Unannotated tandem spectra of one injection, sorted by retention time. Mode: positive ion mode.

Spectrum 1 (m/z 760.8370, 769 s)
40-100%: 226.951
10-40%: 712.810, 608.864, 608.185, 560.176, 507.349, 498.876, 472.909, 430.917, 423.071, 422.876, 421.913, 362.924, 354.894, 336.924, 284.913, 265.973, 251.089, 216.930, 200.952, 158.963, 129.987

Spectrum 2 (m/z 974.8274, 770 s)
40-100%: 566.888, 498.902, 430.914, 362.927, 226.951
10-40%: 952.801, 770.859, 703.861, 702.888, 636.876, 636.805, 634.882, 613.686, 601.482, 567.009, 499.913, 431.926, 420.901, 363.985, 294.943, 201.125, 158.969

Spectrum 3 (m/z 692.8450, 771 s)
40-100%: 226.953
10-40%: 690.545, 659.304, 560.305, 472.904, 471.271, 434.877, 420.878, 362.924, 352.898, 336.929, 334.998, 326.895, 311.293, 260.084, 244.978, 235.133, 227.955, 218.926, 216.924, 200.953, 158.967

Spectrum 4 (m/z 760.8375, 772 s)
40-100%: 226.954
10-40%: 758.471, 735.822, 729.998, 634.879, 608.873, 549.844, 540.875, 491.257, 472.901, 448.976, 430.915, 420.885, 419.119, 401.926, 364.943, 362.928, 354.902, 353.916, 336.925, 294.940, 158.966

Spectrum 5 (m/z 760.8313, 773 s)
40-100%: 420.889, 362.927, 226.951
10-40%: 608.884, 570.868, 540.880, 472.894, 430.912, 425.893, 422.880, 414.276, 352.900, 336.930, 298.915, 294.941, 265.961, 227.962, 218.923, 200.953, 161.990, 158.966, 107.965

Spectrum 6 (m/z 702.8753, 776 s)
40-100%: 226.952
10-40%: 430.916, 362.929, 294.940, 158.964
0-10%: 570.868, 566.894, 498.896, 431.909, 366.137, 363.933, 228.958, 227.956

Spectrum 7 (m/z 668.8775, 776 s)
40-100%: 430.919, 226.951
10-40%: 636.388, 634.896, 634.858, 566.899, 498.904, 462.873, 404.922, 363.950, 362.929, 329.054, 308.179, 243.951, 200.950, 158.965
0-10%: 667.302, 619.453, 472.890, 387.327, 326.906, 284.900

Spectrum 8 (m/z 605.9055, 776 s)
40-100%: 200.952
10-40%: 603.484, 336.930, 268.946, 265.962, 226.950
0-10%: 504.843, 446.916, 406.901, 362.923, 337.922, 310.911, 288.885, 264.173, 249.163, 243.935, 229.973, 221.115, 214.113, 169.041, 163.150, 129.992

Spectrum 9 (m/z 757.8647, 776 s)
40-100%: 430.916, 226.951
10-40%: 746.533, 712.504, 556.866, 555.299, 498.902, 488.900, 488.861, 486.914, 484.939, 472.896, 420.899, 404.905, 401.934, 362.924, 353.926, 352.896, 336.928, 265.955, 227.962, 158.966

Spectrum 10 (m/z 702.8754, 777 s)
40-100%: 226.952
10-40%: 430.914, 362.928, 158.965
0-10%: 638.846, 636.499, 582.789, 498.903, 404.913, 401.958, 363.940, 350.985, 336.938, 335.209, 334.936, 303.120, 301.225, 294.937, 236.823, 228.960, 227.954, 161.024

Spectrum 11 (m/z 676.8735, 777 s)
40-100%: 472.899, 404.920, 336.928, 226.951, 200.953
10-40%: 673.555, 672.806, 608.895, 562.879, 539.061, 511.901, 430.913, 406.959, 405.916, 362.930, 294.940, 271.980, 270.983, 268.942, 265.959, 158.965, 129.990

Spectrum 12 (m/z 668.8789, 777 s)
40-100%: 430.912, 362.929, 226.954, 158.965
10-40%: 652.906, 638.856, 634.879, 572.834, 566.885, 556.857, 499.921, 498.901, 465.217, 463.890, 432.914, 430.960, 404.928, 378.882, 328.982, 315.012, 294.938, 200.955

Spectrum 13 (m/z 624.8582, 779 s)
40-100%: 336.929, 226.951, 200.952
10-40%: 542.867, 476.782, 456.860, 434.879, 430.964, 430.922, 420.887, 404.916, 362.938, 343.937, 314.324, 286.990, 285.926, 285.105, 218.919, 216.925, 208.954, 135.004, 90.974

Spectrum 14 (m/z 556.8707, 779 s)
40-100%: 226.951, 216.920, 200.954, 158.965
10-40%: 554.886, 472.909, 376.877, 366.904, 362.926, 336.927, 327.183, 311.247, 297.001, 257.079, 241.090, 227.962, 218.919, 214.017, 140.956, 134.999, 120.991, 90.976

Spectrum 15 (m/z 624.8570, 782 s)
40-100%: 226.950, 200.954, 158.962
10-40%: 587.868, 489.260, 430.918, 404.912, 366.911, 362.923, 354.904, 352.902, 336.926, 327.154, 298.922, 271.992, 268.929, 266.958, 219.924, 218.925, 216.921, 148.938, 135.009

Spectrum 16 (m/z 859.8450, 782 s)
40-100%: 226.953
10-40%: 856.516, 838.824, 790.556, 722.846, 680.862, 651.842, 613.912, 608.893, 566.896, 499.926, 498.905, 471.944, 468.268, 430.920, 363.920, 362.924, 326.891, 294.941, 218.921, 216.915, 158.966

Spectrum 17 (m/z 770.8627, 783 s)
40-100%: 362.929, 226.953
10-40%: 430.917, 294.940, 158.964
0-10%: 702.856, 566.918, 566.884, 499.913, 498.905, 434.905, 432.912, 413.276, 413.252, 366.901, 364.937, 363.935, 327.051, 289.918, 227.957, 218.917, 90.978

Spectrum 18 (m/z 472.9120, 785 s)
40-100%: 200.955
10-40%: 471.345, 346.875, 329.929, 317.870, 270.902, 269.123, 240.924, 239.961, 226.954, 202.961, 202.069, 174.953, 165.093, 158.986, 158.964, 134.999, 132.989
0-10%: 471.376, 471.311, 254.905, 214.079

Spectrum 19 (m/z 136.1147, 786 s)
40-100%: 121.089, 120.081
10-40%: 136.113, 134.096, 122.092, 106.065, 91.056
0-10%: 132.150, 132.081, 123.013, 118.065, 117.066, 107.073, 105.056, 104.047, 103.055, 96.087, 94.066, 93.072, 92.052

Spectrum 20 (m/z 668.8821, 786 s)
40-100%: 430.914, 362.926, 226.952
10-40%: 634.877, 566.888, 498.901, 294.936, 227.957, 158.962
0-10%: 638.846, 567.911, 566.836, 553.368, 499.895, 431.922, 424.202, 411.236, 394.891, 364.935, 336.925, 225.071, 225.012

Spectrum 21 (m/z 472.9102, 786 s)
40-100%: 200.953
10-40%: 265.111, 237.995, 158.965, 137.056, 135.000, 129.984, 90.978
0-10%: 336.934, 330.879, 266.867, 242.935, 232.054, 226.951, 205.098, 201.958, 175.034, 174.955, 172.976, 165.049, 132.991, 106.952

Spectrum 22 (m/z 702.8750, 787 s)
40-100%: 226.952
10-40%: 430.916, 362.928, 158.965
0-10%: 498.903, 294.939, 227.956

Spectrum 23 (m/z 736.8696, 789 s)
40-100%: 430.915, 226.953
10-40%: 702.870, 636.895, 634.882, 566.891, 498.901, 381.293, 362.932, 294.947, 158.965
0-10%: 666.832, 630.783, 582.871, 570.693, 403.320, 379.233, 296.957, 227.998, 227.959, 159.970, 90.978

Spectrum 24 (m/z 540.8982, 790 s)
40-100%: 200.952
10-40%: 226.952, 158.965
0-10%: 472.757, 466.835, 438.161, 400.889, 378.910, 376.846, 346.869, 346.313, 318.863, 312.906, 310.917, 308.885, 268.945, 265.961, 251.897, 242.936, 238.916, 174.948, 106.947

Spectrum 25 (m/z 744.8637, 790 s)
40-100%: 404.918, 336.928, 226.952, 200.951
10-40%: 514.895, 472.895, 446.905, 430.910, 337.927, 288.918, 227.951, 158.964
0-10%: 583.893, 582.880, 496.856, 493.888, 442.881, 332.942, 304.893, 270.982, 268.938, 242.933

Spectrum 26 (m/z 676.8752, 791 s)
40-100%: 336.926, 226.951, 200.951
10-40%: 404.914, 360.884, 288.929, 268.941, 158.962
0-10%: 674.923, 576.826, 516.928, 508.882, 484.841, 477.020, 392.892, 372.893, 337.936, 310.933, 266.964, 242.923, 227.963, 79.872

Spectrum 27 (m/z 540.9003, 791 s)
40-100%: 200.953
10-40%: 246.940, 226.952, 158.964
0-10%: 420.856, 337.153, 336.918, 332.880, 318.916, 307.847, 304.923, 286.936, 265.961, 238.907, 235.093, 233.080, 230.928, 227.946, 220.973, 174.956, 174.934, 90.976

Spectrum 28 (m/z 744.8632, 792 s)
40-100%: 540.889, 472.905, 404.913, 336.925, 226.952, 200.955
10-40%: 680.799, 644.829, 608.879, 588.876, 576.836, 473.906, 470.885, 469.918, 446.877, 432.924, 430.908, 424.915, 362.926, 353.038, 337.928, 158.963

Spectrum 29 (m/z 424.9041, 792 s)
40-100%: 220.935
10-40%: 289.910, 288.926, 276.948, 261.919, 258.891, 238.945, 226.956, 222.915, 221.938, 204.958, 200.949, 195.094, 188.917, 158.962, 125.019, 90.981
0-10%: 284.920, 282.905, 274.921, 271.904, 140.960

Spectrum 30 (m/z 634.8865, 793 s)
40-100%: 226.952
10-40%: 362.932, 288.921, 227.958, 158.966
0-10%: 633.249, 608.775, 558.859, 538.789, 446.836, 436.888, 430.920, 428.851, 424.901, 387.471, 362.851, 350.900, 294.943, 293.994, 289.924, 271.114, 158.998

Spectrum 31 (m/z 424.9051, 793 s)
40-100%: 220.937
10-40%: 360.879, 348.882, 327.903, 323.725, 320.857, 308.874, 304.921, 296.292, 288.933, 280.897, 265.017, 250.938, 238.889, 226.955, 209.079, 207.127, 200.955, 198.898, 188.924, 158.968, 152.941

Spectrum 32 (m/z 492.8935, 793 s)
40-100%: 288.923, 220.937
10-40%: 490.860, 426.448, 360.089, 348.882, 322.902, 289.927, 280.897, 272.912, 268.955, 266.902, 240.875, 234.913, 226.953, 214.918, 90.978
0-10%: 380.890, 376.853, 366.842, 290.924, 260.883

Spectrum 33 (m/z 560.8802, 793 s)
40-100%: 288.922, 220.935
10-40%: 330.912, 194.933, 158.967
0-10%: 530.848, 508.830, 488.917, 407.234, 404.876, 366.888, 356.906, 351.892, 350.900, 336.883, 327.903, 289.930, 259.102, 221.943, 204.959, 175.074, 134.997

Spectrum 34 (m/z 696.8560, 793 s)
40-100%: 288.923
10-40%: 527.311, 422.867, 226.952, 220.935
0-10%: 686.832, 564.826, 555.875, 536.818, 496.843, 437.183, 425.844, 360.874, 356.914, 350.892, 336.938, 306.940, 290.924, 289.926, 242.954, 216.927, 158.965

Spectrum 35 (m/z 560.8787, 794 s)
40-100%: 288.924, 220.933
10-40%: 536.855, 532.810, 452.779, 448.831, 386.865, 380.895, 378.888, 372.890, 368.900, 336.891, 330.891, 310.904, 306.909, 291.944, 262.929, 226.952, 221.924, 214.921, 176.970, 159.148

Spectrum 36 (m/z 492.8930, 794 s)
40-100%: 288.922, 220.936
10-40%: 491.295, 445.348, 431.274, 398.014, 331.974, 312.900, 291.879, 258.882, 256.895, 244.931, 240.939, 238.951, 235.130, 232.929, 232.103, 226.951, 222.957, 166.962
0-10%: 446.857, 304.901

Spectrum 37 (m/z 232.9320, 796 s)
40-100%: 158.929
10-40%: 223.063, 202.892, 198.938, 198.909, 194.947, 194.910, 187.887, 176.941, 172.975, 172.887, 160.967, 158.965, 148.970, 148.944, 140.917, 130.965, 130.933, 114.961, 112.930, 96.927, 84.959

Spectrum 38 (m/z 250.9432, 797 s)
40-100%: 158.928
10-40%: 246.934, 216.944, 210.907, 204.938, 202.963, 198.906, 194.946, 194.910, 192.946, 192.906, 186.946, 184.955, 176.938, 170.925, 148.946, 146.956, 144.932, 140.919, 132.903, 114.928, 112.921

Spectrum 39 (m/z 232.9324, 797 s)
40-100%: 158.928
10-40%: 214.914, 212.909, 198.909, 194.945, 190.847, 178.910, 177.935, 176.934, 173.930, 172.929, 170.947, 170.927, 150.961, 145.001, 140.920, 136.923, 131.898, 130.935, 124.943, 112.927, 96.944

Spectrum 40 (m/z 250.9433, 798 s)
40-100%: 158.928, 140.917
10-40%: 230.958, 215.911, 204.970, 203.940, 202.918, 194.945, 192.945, 192.912, 189.933, 188.909, 186.926, 184.952, 178.942, 176.939, 172.923, 166.941, 151.914, 149.907, 130.934, 125.933

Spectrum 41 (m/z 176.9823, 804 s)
40-100%: 176.981, 140.960, 122.949
10-40%: 174.986, 169.927, 160.968, 158.968, 156.989, 156.971, 154.968, 154.938, 152.957, 150.953, 147.021, 140.000, 138.950, 134.948, 120.958, 114.920, 101.948, 100.990
0-10%: 132.903

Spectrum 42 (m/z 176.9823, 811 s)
40-100%: 176.981, 158.970, 138.963, 122.949
10-40%: 174.979, 172.979, 172.900, 156.974, 150.954, 142.969, 140.961, 134.939, 125.984, 124.946, 120.952, 119.969, 116.930, 114.946, 97.993, 96.961
0-10%: 161.110, 121.089

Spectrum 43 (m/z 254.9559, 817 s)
40-100%: 234.952, 198.918
10-40%: 254.958, 252.982, 252.956, 236.945, 234.894, 230.930, 226.899, 216.940, 204.910, 201.925, 200.929, 194.924, 193.936, 191.949, 171.034, 165.929, 158.945, 133.912, 97.967, 97.065

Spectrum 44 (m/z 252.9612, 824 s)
40-100%: 236.949, 234.950, 230.928, 218.936, 213.924
10-40%: 235.982, 232.930, 223.947, 223.917, 216.939, 212.892, 211.978, 209.957, 200.927, 198.926, 193.903, 182.931, 179.933, 170.961, 170.930, 169.927, 158.928

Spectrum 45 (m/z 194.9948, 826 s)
40-100%: 176.983
10-40%: 194.992, 177.929, 174.984, 170.968, 165.945, 161.913, 158.971, 156.961, 155.941, 152.956, 141.960, 140.960, 139.958, 139.013, 138.961, 138.940, 134.945, 122.949, 119.964, 117.937, 101.955

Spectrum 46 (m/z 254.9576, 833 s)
40-100%: 236.953, 234.947
10-40%: 252.952, 248.946, 238.947, 233.922, 230.927, 219.921, 218.936, 216.938, 202.946, 200.924, 196.891, 195.913, 194.910, 183.942, 169.934, 167.913, 165.905, 152.949, 133.911, 64.045

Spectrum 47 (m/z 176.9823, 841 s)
40-100%: 176.983, 174.976, 158.973, 140.963, 122.951, 120.955
10-40%: 173.972, 170.969, 157.968, 156.964, 150.922, 143.071, 141.959, 139.963, 138.958, 136.979, 136.021, 135.096, 126.009, 121.952, 115.961, 104.950

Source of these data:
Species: Acropora yongei
Acquired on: maXis
Preparation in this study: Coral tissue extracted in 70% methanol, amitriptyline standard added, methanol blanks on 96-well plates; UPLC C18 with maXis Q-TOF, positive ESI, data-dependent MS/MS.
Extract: 70% methanol
Method: C18 UPLC, positive ESI, maXis Q-TOF
Material: coral tissue extract
Study: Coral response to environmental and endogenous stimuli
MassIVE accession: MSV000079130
